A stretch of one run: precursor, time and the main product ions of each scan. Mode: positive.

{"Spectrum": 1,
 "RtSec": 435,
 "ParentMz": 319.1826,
 "peaks": {"57.0693": 19,"58.0646": 26,"69.0694": 29,"81.0706": 16,"83.0861": 19,"91.0541": 100,"92.0582": 17,"113.0968": 16,"121.1010": 23,"133.0997": 22,"136.1112": 28,"146.1041": 18,"157.0623": 31,"169.0530": 17,"226.2164": 14,"256.2628": 26,"277.1397": 21,"279.2028": 16}}

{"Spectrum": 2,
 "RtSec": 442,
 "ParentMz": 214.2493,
 "peaks": {"57.0699": 11,"84.9595": 16,"106.9921": 22,"116.9758": 13,"122.0556": 10,"125.0020": 19,"131.9303": 15,"138.9911": 11,"140.0664": 14,"149.9402": 12,"158.0030": 13,"158.0771": 35,"167.0823": 32,"167.9504": 10,"169.9508": 10,"176.0124": 32,"181.0929": 11,"214.2528": 100}}

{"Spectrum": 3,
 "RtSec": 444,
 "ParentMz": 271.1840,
 "peaks": {"57.0693": 10,"79.0537": 7,"81.0705": 24,"91.0543": 11,"93.0698": 8,"95.0849": 25,"107.0841": 8,"121.1007": 14,"123.1171": 7,"128.9514": 24,"133.1012": 9,"135.1176": 8,"146.9613": 22,"149.1330": 10,"159.1168": 13,"163.1468": 8,"173.1312": 8,"271.1879": 100}}

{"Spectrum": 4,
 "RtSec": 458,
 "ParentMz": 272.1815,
 "peaks": {"57.0695": 8,"81.0700": 10,"83.0852": 7,"95.0852": 11,"109.1010": 10,"119.0856": 6,"123.1165": 7,"137.0964": 8,"139.0768": 8,"146.9614": 7,"149.1327": 10,"151.1481": 12,"167.1430": 11,"191.1423": 8,"193.1587": 7,"195.1380": 100,"196.1413": 14,"255.1588": 6}}

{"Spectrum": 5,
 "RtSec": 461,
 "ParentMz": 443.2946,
 "peaks": {"45.0336": 34,"59.0490": 100,"71.0858": 33,"73.0275": 22,"73.0655": 21,"87.0443": 27,"89.0600": 40,"93.0366": 26,"102.0668": 16,"103.0754": 84,"116.0739": 55,"129.0911": 22,"133.0859": 29,"145.0682": 24,"147.1017": 27,"177.1111": 29,"191.1279": 15,"214.0901": 17}}

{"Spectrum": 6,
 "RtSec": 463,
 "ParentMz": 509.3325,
 "peaks": {"45.0335": 35,"59.0490": 76,"73.0290": 17,"85.0661": 16,"87.0441": 50,"89.0598": 32,"103.0756": 100,"129.0913": 27,"133.0858": 35,"146.0937": 22,"147.1010": 85,"151.0842": 32,"153.1022": 17,"158.0924": 31,"165.1005": 25,"177.1127": 42,"191.1278": 20,"339.2897": 62}}

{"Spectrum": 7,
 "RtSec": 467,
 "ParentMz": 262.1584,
 "peaks": {"61.0100": 3,"79.0210": 11,"91.0546": 28,"95.0861": 3,"107.0859": 2,"117.0697": 18,"129.0706": 5,"148.0193": 3,"161.0775": 3,"161.1317": 2,"175.0949": 3,"179.0894": 3,"199.0943": 3,"201.1086": 9,"203.1249": 100,"204.1272": 13,"219.1216": 3,"221.1371": 2}}

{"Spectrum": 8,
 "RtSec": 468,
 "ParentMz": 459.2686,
 "peaks": {"91.0548": 6,"121.0135": 55,"137.0084": 23,"153.0036": 17,"155.0192": 14,"171.0140": 68,"194.0293": 7,"263.1284": 20,"279.1229": 12,"281.1384": 30,"282.1418": 7,"297.1327": 12,"298.1360": 6,"299.1494": 100,"300.1520": 24,"301.1471": 6,"315.1448": 8,"459.2744": 24}}

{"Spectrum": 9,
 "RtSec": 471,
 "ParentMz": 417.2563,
 "peaks": {"45.0337": 2,"59.0494": 4,"91.0540": 4,"101.0419": 2,"116.0734": 5,"119.0518": 3,"133.0860": 2,"145.0681": 3,"216.9778": 2,"280.9926": 2,"319.2233": 3,"355.1147": 5,"359.0929": 3,"359.2190": 4,"377.0998": 6,"378.1036": 4,"401.2650": 5,"417.2613": 100}}

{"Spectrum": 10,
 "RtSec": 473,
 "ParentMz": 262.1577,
 "peaks": {"57.0698": 4,"61.0102": 6,"79.0213": 14,"81.0709": 4,"91.0550": 28,"92.0604": 2,"95.0852": 2,"117.0700": 19,"118.0736": 3,"119.0858": 4,"129.0690": 4,"161.0956": 3,"175.0928": 3,"201.1108": 4,"203.1249": 100,"204.1282": 16,"205.1207": 6,"219.1200": 5}}

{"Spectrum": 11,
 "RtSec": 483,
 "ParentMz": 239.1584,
 "peaks": {"57.0695": 42,"81.0699": 47,"91.0565": 33,"93.0695": 31,"95.0870": 31,"105.0699": 26,"107.0853": 25,"109.1011": 22,"117.0708": 24,"119.0847": 28,"149.0234": 100,"149.1336": 24,"157.0608": 45,"159.1169": 26,"161.1326": 44,"196.1691": 26,"197.1183": 23,"203.1254": 37}}

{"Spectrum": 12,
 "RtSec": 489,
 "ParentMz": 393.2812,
 "peaks": {"139.0157": 3,"196.9741": 1,"272.9824": 3,"274.9794": 9,"276.9776": 1,"292.2027": 1,"293.1859": 2,"302.1873": 2,"348.9890": 1,"350.9871": 14,"351.9905": 1,"352.9841": 5,"376.2593": 100,"377.2627": 22,"378.2664": 3}}

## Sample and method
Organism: Taonia atomaria
Acquired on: LCMS q-TOF
Material: thallus surface
Extract: methanol surface dip (5 s)
Title: Taonia atomaria intrathallE project LCMS pos
